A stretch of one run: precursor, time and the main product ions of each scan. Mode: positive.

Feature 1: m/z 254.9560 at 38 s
# >40%
195.1133
# 10-40%
125.0748 167.1189
# <10%
70.0700 98.0629 112.0867 120.0858 122.0988 154.0715 168.1176 194.1313 196.1184 198.9371 220.1139 234.9523 252.9494

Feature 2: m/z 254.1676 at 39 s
# >40%
195.1144
# 10-40%
125.0725 167.1170
# <10%
70.0685 97.0786 99.0732 100.0335 122.0990 123.1079 153.0683 154.0762 168.1202 194.1313 196.1188 198.9280 211.1476 234.9528 236.9462

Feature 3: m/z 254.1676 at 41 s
# >40%
195.1135
# 10-40%
125.0719 154.0780 167.1193 196.1184
# <10%
97.0723 98.0614 116.0826 122.0987 137.0679 152.1077 156.9806 166.1338 181.0684 194.1316 220.1043 234.9499 245.0780

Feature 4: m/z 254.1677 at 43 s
# >40%
195.1137
# 10-40%
98.0613 125.0741 167.1189 196.1160
# <10%
70.0648 126.0747 140.0013 154.0772 163.0518 185.0990 194.1323 216.9386 220.1081 234.9561

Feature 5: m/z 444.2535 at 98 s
# >40%
140.0710 184.1089 215.1399
# 10-40%
70.0668 86.0963 101.0690 112.0777 129.0713 157.0969 185.0937 213.0875 230.1121
# <10%
83.0613 84.0462 139.0875 142.0754 158.1008 244.1303

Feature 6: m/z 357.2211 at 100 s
# >40%
244.1285
# 10-40%
130.0525 147.0777
# <10%
70.0664 84.0492 85.0487 86.0987 148.0711 169.0556 181.0972 183.1578 219.0749 223.0647 227.1040 245.1313 259.2266 328.9858 355.0801

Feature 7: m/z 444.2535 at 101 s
# >40%
215.1404 230.1131
# 10-40%
101.0689 112.0799 140.0704 184.1068 185.0943 192.0308 197.1432 202.1213 204.0854 212.1053 213.0895 216.1443 244.1289 268.1379 291.1456
# <10%
186.0889

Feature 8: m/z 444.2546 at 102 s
# >40%
140.0692 215.1394 230.1136
# 10-40%
141.0742 147.0797 184.1084 185.0941 202.1214 212.1055 213.0921 244.1293 245.1273
# <10%
181.0971 194.0987 216.0944 231.1152 306.1247 318.1852

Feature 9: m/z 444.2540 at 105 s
# >40%
230.1121
# 10-40%
147.0796 184.1087 185.1661 213.0852 214.0908 215.1353 216.1345 231.1169 244.1300 331.1626
# <10%
70.0714 86.0968 141.0969 202.1231 212.1026 312.1537 314.1389

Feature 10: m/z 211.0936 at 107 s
# >40%
168.0697 183.0925
# 10-40%
83.0603 93.0457 110.0713 169.0749 181.0726 184.0942 196.0621 197.0639
# <10%
114.0451 118.1033 133.0458 156.0794 157.0763 163.1166 172.9645 182.0789

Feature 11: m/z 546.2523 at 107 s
# >40%
235.0948 332.1461
# 10-40%
157.0985 185.0935 187.1089 314.1388 333.1564
# <10%
70.0684 166.0604 186.0906 199.0627 203.1074 215.1366 230.1193 245.0878 262.1283 329.1009 334.1609

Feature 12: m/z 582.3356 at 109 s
# >40%
129.1016 215.1416
# 10-40%
216.1392 239.1497 240.1282 343.2271 351.1624 352.1656 368.1846 465.2424 483.2499
# <10%
169.1380 177.0198 212.1056 217.0976 325.2105 333.1635 467.2480

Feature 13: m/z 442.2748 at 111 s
# >40%
230.1148
# 10-40%
70.0671 86.0973 147.0778 185.1674 213.0899 244.1296
# <10%
133.0629 173.1292 183.1499 185.0940 214.0966 231.1198 233.0669 245.1322 329.1794

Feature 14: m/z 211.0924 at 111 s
# >40%
168.0692
# 10-40%
169.0726 183.0921 196.0638
# <10%
142.0612 181.0792 182.0845 184.0997 193.0741 197.0675

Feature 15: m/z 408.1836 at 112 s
# >40%
245.1129
# 10-40%
136.0793 207.0918 213.1221 246.1231
# <10%
138.0846 147.0643 171.0835 176.0968 227.1093 228.0902 229.0731 252.1124 263.0785 276.0861 296.1021 310.1634 346.1758

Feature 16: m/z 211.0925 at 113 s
# >40%
168.0702 196.0629
# 10-40%
183.0919
# <10%
110.0712 111.0698 128.0502 167.0589 169.0716 181.0779 182.0846 184.0962 193.0720 197.0682

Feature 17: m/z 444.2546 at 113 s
# >40%
230.1152 244.1308
# 10-40%
86.0992 147.0754 173.1309 197.1260 201.1165 227.1037 231.1124
# <10%
185.1611 204.0759 213.0942 214.1609 215.1359 233.0751 245.1313 298.1693 357.2086

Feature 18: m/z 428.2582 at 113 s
# >40%
147.0795 244.1304
# 10-40%
157.1314 198.1304 217.1172 226.1184 227.1013 233.0652 245.1321 314.1770
# <10%
86.0921 115.0889 184.1496 197.1249 240.0843 259.1543 315.1675 316.1754

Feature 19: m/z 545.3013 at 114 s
# >40%
215.1396 230.1138
# 10-40%
171.1100 213.0865 216.1467 316.1880
# <10%
119.0837 153.1037 186.0886 195.0731 199.1028 202.1249 225.1026 231.1257 268.1527 298.1737 332.1647 424.4876

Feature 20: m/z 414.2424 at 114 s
# >40%
147.0775 244.1288
# 10-40%
70.0675 130.0514 213.1199 227.1050
# <10%
88.9842 102.0579 117.0666 148.0804 215.1353 219.1217 226.1167 238.0738 245.1279 314.1048 327.1422 393.1250

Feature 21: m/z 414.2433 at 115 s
# >40%
147.0770 244.1287
# 10-40%
70.0677 86.0979 130.0514 143.1192 213.1231 227.1030 245.1392
# <10%
84.0503 116.0756 171.1472 198.1284 214.1282 215.1364 248.0302 322.1108 379.1848

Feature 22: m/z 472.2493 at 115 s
# >40%
180.1112 181.0971 183.1136 208.1087 229.1199
# 10-40%
70.0684 83.0630 84.0439 118.0883 182.1016 209.0934 227.0978 247.1204 337.1474 338.1317 355.1605 454.2300 455.2332

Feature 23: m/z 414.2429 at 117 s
# >40%
213.1241 244.1328
# 10-40%
101.0690 130.0489 147.0762 171.1501 227.1024 245.1290
# <10%
86.0988 98.0609 116.0678 143.1191 168.0876 181.0974 182.0765 198.1233 259.0935 278.0603

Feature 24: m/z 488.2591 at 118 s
# >40%
182.0463 217.1382 229.1562
# 10-40%
120.0850 136.0731 157.0725 181.1192 199.0722 240.0949 244.1308 245.1329 259.0627 263.0671 341.1858
# <10%
70.0313 130.0522 171.0809 246.0274

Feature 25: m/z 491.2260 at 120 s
# >40%
182.0451 229.1550
# 10-40%
154.0578 184.1462 217.1340 244.1328 245.1286 246.0484 253.1157 263.0762 341.1861 342.1794 427.2201
# <10%
84.0407 120.0818 199.0760 215.1397 246.1340

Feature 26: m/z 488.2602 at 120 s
# >40%
229.1551 244.1300
# 10-40%
120.0839 130.0575 153.0683 171.0670 182.0435 217.1369 240.0945 243.1460 245.1240 246.1396 341.1905 342.1822
# <10%
102.0580 197.1305 324.1732 374.1666

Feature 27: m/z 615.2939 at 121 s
# >40%
247.1115
# 10-40%
222.1226 240.1348 351.1633 369.1758
# <10%
129.1030 150.0588 181.0999 205.1028 209.0944 212.1093 229.1593 248.1140 286.1369 323.1640 358.1356 370.1698 376.1511

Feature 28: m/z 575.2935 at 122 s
# >40%
120.0836 217.1363 226.1192 331.1603 428.2112
# 10-40%
163.0840 185.0900 187.1032 211.1333 218.1312 234.1051 244.1356 245.1295 246.1359 332.1605 370.1168 421.6819 429.2180

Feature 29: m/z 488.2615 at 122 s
# >40%
244.1281 341.1855
# 10-40%
70.0668 98.0606 120.0818 136.0771 147.0794 167.0804 171.0667 182.0456 217.1339 227.1028 229.1515 245.1310 259.1093 309.1202 360.2024 383.4414

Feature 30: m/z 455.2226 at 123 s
# >40%
215.1404
# 10-40%
169.1320 216.1416
# <10%
70.0665 112.0800 153.0921 162.0766 167.0807 170.1347 175.0872 195.0807 211.1478 213.0815 245.1205 291.1239 292.1321 338.1405 370.6574

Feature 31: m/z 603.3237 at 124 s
# >40%
244.1308
# 10-40%
147.0763 169.1352 197.1295 261.1252 603.3175
# <10%
115.0891 136.0786 226.1193 233.1296 245.1366 309.1322 322.1773 341.1556 360.2013 407.1890 424.6593 590.7401

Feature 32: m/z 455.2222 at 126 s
# >40%
215.1413
# 10-40%
70.0685 139.0875 167.0723 169.1320 211.1443 213.0877 245.1136 320.1322 334.1386 338.1118 356.1255
# <10%
158.1086 162.0926 229.1078 255.0969 292.1295 391.1941

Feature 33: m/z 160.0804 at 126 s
# >40%
160.0765
# 10-40%
117.0574
# <10%
77.0433 90.0456 91.0552 95.0501 105.0691 115.0616 116.0482 118.0665 120.0438 130.0705 132.0822 142.0628 145.0515 158.0525

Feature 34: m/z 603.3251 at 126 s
# >40%
244.1295
# 10-40%
147.0779 169.1372 197.1281 245.1334 603.3166
# <10%
136.0790 198.1346 227.1046 229.1537 233.1306 246.1451 261.1250 360.1933 407.1902 457.2447 504.2429 505.2434

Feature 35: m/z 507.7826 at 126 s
# >40%
110.0702 217.1177 345.1675 474.2149
# 10-40%
191.0778 235.1229 244.1339 246.1285 266.1226 314.1727 315.1637 318.1509 328.1768 328.6850 329.6911 346.1560 363.1758 391.1746

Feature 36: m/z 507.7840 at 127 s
# >40%
110.0714 217.1196 314.1724 474.2116
# 10-40%
155.0969 191.0820 208.1130 218.1223 235.1195 246.1204 266.1239 272.1357 296.1475 345.1714 346.1553 363.1816 473.2217 491.2278

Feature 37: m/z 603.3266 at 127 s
# >40%
244.1296
# 10-40%
147.0784 197.1297
# <10%
136.0745 169.1345 227.1030 233.1286 245.1303 261.1219 360.1927 407.1940 504.2501

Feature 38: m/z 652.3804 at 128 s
# >40%
314.1711
# 10-40%
217.1185 315.1743 322.1745 339.2036
# <10%
181.1000 183.1498 195.1144 208.1068 209.0929 211.1429 218.1213 226.1187 276.1713 321.1902 323.1814 427.2561 634.3553

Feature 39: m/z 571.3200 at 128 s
# >40%
230.1147 243.1362
# 10-40%
215.1425 231.1194
# <10%
120.0804 167.0804 170.1148 213.0933 217.1329 226.1134 244.1375 245.1276 299.6790 329.1835 330.1953 334.0917 369.0997 522.2360

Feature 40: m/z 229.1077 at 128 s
# >40%
181.0961
# 10-40%
153.1075 182.0970
# <10%
84.0464 107.0497 110.0779 110.9892 125.0795 126.0744 143.0721 156.0873 167.0145 179.0099 196.0614 199.0716 200.1162 212.0560 214.0283

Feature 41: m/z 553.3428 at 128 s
# >40%
244.1297
# 10-40%
147.0762 183.1509 211.1428 212.1098 245.1329
# <10%
70.0631 184.1084 201.1173 213.1224 292.1901 310.2024 311.1407 324.1130 325.1810 326.1991 327.1575 343.1771

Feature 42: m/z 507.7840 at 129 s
# >40%
217.1209 266.1235 314.1744 346.1527 363.1764
# 10-40%
110.0731 155.0928 191.0806 199.1090 208.1065 218.1242 237.1200 246.1200 315.1805 345.1670 473.2247 474.2144 491.2328

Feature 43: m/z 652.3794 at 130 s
# >40%
314.1712
# 10-40%
208.1064 217.1194 315.1764 322.1743 339.2041 634.3505
# <10%
86.0981 181.0985 195.1126 209.0944 211.1450 218.1189 226.1165 276.1691 316.1818 321.1928 635.3614

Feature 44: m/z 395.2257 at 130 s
# >40%
110.0734 155.0934 266.1234
# 10-40%
70.0668 120.0832 176.0861 195.1167 197.1340 207.0907 217.1213 235.1129 245.1079 248.1230 249.0970 267.1376 296.1697 328.1434 363.1805

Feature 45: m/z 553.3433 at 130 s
# >40%
244.1306
# 10-40%
147.0749 211.1455 212.1019 245.1356
# <10%
148.0784 183.1512 184.1135 185.0988 195.0761 196.0581 197.1335 227.0992 229.1543 310.2159 326.1720 327.1667 343.1886

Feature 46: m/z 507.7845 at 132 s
# >40%
217.1204 266.1240 314.1703 363.1754
# 10-40%
70.0676 110.0731 155.0940 191.0797 237.1176 300.1433 315.1732 328.1804 345.1685 346.1578 446.2099 474.2108 475.2091 491.2353

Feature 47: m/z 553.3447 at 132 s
# >40%
244.1300
# 10-40%
147.0780 211.1451 245.1320
# <10%
130.0530 169.1372 183.1505 212.1403 227.1073 229.1549 292.2005 310.2161 311.2283 343.1984 407.2638 440.2503

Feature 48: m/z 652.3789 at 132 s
# >40%
314.1697
# 10-40%
208.1057 211.1382 217.1156 315.1733 321.1901 322.1841 339.1952
# <10%
70.0684 183.1493 207.1010 268.1552 340.2049 344.1747 436.2561 563.2126 634.3533 635.3569

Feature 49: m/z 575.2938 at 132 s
# >40%
217.1346 245.1252 331.1567 428.2124
# 10-40%
156.0794 216.1015 221.1219 226.1191 234.1063 244.1371 246.1258 256.1056 279.1341 323.1715 350.2080 429.2109 470.2419 530.2897

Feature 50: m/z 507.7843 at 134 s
# >40%
217.1189 266.1269 314.1738 346.1534 363.1812 474.2061
# 10-40%
70.0685 110.0743 155.0943 181.0967 213.1188 218.1244 237.1187 267.1228 272.1350 315.1734 345.1647 473.2252

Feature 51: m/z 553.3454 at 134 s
# >40%
244.1303
# 10-40%
147.0772 183.1504 211.1444 245.1343
# <10%
169.1340 197.1247 212.1520 227.1055 292.2049 310.2109 440.2451

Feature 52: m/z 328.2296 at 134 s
# >40%
215.1402 229.1560
# 10-40%
70.0687 169.1349 183.1546 216.1452 230.1597
# <10%
72.0833 84.0874 100.0717 112.1135 153.0603 180.1147 184.1547 190.0307 197.1374 213.1285 321.1936

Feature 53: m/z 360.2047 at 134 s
# >40%
229.1526
# 10-40%
70.0710 71.0696 86.0981 104.0508 105.0544 123.0937 139.0901 151.0326 159.0959 181.1008 215.1395 217.1373 230.1588
# <10%
136.0762 147.1104 247.1063 274.1409

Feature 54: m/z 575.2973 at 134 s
# >40%
120.0799 217.1298 245.1315 331.1646 428.2118
# 10-40%
130.0487 218.1367 226.1185 229.1556 244.1262 304.1963 323.1728 350.1961 385.1411 429.2195 447.2621 530.2828 558.2887

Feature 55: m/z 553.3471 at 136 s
# >40%
244.1312
# 10-40%
147.0779 211.1448
# <10%
183.1486 197.1272 227.1037 245.1325 292.1988 310.2124

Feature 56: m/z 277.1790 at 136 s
# >40%
70.0673 169.1363 183.1490 211.1435
# 10-40%
84.0450 86.0965 98.0606 115.0885 130.0529 137.0711 147.0768 151.1255 184.1550 194.1290 197.1309 227.1029 244.1345 264.2056

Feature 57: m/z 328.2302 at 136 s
# >40%
215.1393
# 10-40%
70.0666 86.0941 169.1372 183.1461 213.1227 229.1545
# <10%
116.0687 127.0424 156.0793 164.0703 165.1252 167.1545 192.0480 207.1009 216.1398 258.0984 276.1707

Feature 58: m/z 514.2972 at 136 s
# >40%
155.0849 197.1308 284.1253 415.2181
# 10-40%
70.0674 159.0795 169.1330 187.0709 198.1346 243.1357 254.1498 256.1302 285.1300 302.1367 318.1668 383.1906 397.2112 416.2141

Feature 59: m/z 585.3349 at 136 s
# >40%
183.1510 211.1418 226.1199 355.1608 472.2419
# 10-40%
101.0718 115.0890 198.1225 229.1227 230.1156 240.1016 241.0820 258.1114 339.2033 357.1779 375.1887 455.2146 473.2410

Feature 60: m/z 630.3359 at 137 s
# >40%
244.1304
# 10-40%
147.0770 240.1315 391.2002
# <10%
129.1081 130.1067 186.1236 197.1248 227.1053 245.1341 284.0951 324.1588 369.1956 387.2012 392.1999 395.6566 481.2536 484.2536

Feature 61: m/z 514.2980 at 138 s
# >40%
284.1234 415.2185
# 10-40%
155.0830 187.0679 197.1265 243.1377 254.1524 318.1658 355.1989 416.2170
# <10%
70.0667 159.0760 169.1360 229.1511 256.1343 285.1241 383.2015 397.2106

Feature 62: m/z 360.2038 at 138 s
# >40%
229.1543
# 10-40%
104.0546 116.0688 230.1589
# <10%
98.0561 120.0805 121.0374 149.0650 175.1339 201.1026 210.1113 212.1303 217.1293 223.1120 264.1341 312.2098 328.1649 336.2039

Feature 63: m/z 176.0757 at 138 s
# >40%
159.0669
# 10-40%
120.0443 130.0640 158.0600 160.0718 176.0738
# <10%
83.0154 93.0642 95.0545 105.0369 106.0628 116.0502 128.0502 131.0659 133.0555 134.0597 144.0468 174.0602

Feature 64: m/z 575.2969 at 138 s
# >40%
217.1314 331.1629 428.2137
# 10-40%
70.0684 115.0889 120.0808 195.1102 216.0927 218.1398 226.1180 244.1382 245.1293 314.1337 342.1781 429.2129
# <10%
98.0626 246.1292 323.1678

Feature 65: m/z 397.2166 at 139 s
# >40%
229.1534
# 10-40%
110.0712 176.0715 183.1495 207.1223 230.1584 266.1178 296.1585
# <10%
70.0663 72.0833 111.0766 159.0637 193.0653 197.1697 203.0301 213.0131 219.1029 249.1256

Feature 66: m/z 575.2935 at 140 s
# >40%
217.1314 226.1197 245.1282 331.1603 428.2126
# 10-40%
70.0663 120.0821 216.1004 218.1378 230.1191 234.1079 246.1304 323.1683 332.1682 429.2177
# <10%
211.1384 314.1380 343.1852

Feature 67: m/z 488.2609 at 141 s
# >40%
217.1360 244.1286 245.1219 341.1823
# 10-40%
120.0818 130.0488 211.1433 218.1434 227.1001 233.1320 342.1857
# <10%
126.0566 147.0749 183.1514 261.1227 342.0970 376.1794 439.1504

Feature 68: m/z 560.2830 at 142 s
# >40%
245.1143
# 10-40%
141.1025 169.0986 246.1175
# <10%
70.0659 120.0814 217.1328 218.1398 247.1280 298.1486 316.1670 392.1834

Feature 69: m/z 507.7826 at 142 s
# >40%
110.0713 217.1201 266.1254 314.1698
# 10-40%
155.0979 181.0995 189.0742 246.1299 285.1296 300.1269 315.1819 328.1813 328.6947 345.1699 346.1521 363.1704 446.2135 474.1996

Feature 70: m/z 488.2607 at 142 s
# >40%
217.1339 244.1301 245.1217 341.1832
# 10-40%
70.0653 120.0820 126.0602 130.0487 147.0753 183.1469 186.1060 211.1462 227.1048 230.1163 233.1302 342.1845
# <10%
98.0607 195.1100

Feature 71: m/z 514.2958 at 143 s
# >40%
229.1556
# 10-40%
70.0676 84.0816 129.0982 155.0897 187.0700 197.1339 230.1528 233.1643 243.1359 284.1287 286.1314 318.1705 415.2215
# <10%
169.1320 213.0955 256.1400 288.0971

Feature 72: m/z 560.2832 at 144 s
# >40%
245.1153
# 10-40%
141.1040 169.0980
# <10%
120.0799 142.1075 170.1042 217.1257 246.1211 247.1140 316.1665 360.1962 392.1822

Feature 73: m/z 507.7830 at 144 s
# >40%
217.1176 266.1252 314.1699
# 10-40%
110.0726 171.1168 181.0892 191.0865 218.1207 245.1067 248.1105 328.1659 345.1637 346.1556 363.1808 473.2245 474.2056 475.2189 491.2345

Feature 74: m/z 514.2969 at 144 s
# >40%
229.1556
# 10-40%
187.0751 230.1571
# <10%
70.0658 72.0833 116.0726 155.0867 159.0776 183.1510 213.1188 226.1509 241.1186 284.1241 286.1411 302.1414 328.2151 341.1592 415.2109

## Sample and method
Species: Pseudomonas aeruginosa
Instrument: microTOF LC
Study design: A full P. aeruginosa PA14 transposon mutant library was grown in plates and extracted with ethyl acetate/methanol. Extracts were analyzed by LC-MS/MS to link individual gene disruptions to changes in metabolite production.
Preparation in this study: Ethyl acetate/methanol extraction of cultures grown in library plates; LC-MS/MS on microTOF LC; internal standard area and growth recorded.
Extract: ethyl acetate/methanol
Strain: PA14
Genotype: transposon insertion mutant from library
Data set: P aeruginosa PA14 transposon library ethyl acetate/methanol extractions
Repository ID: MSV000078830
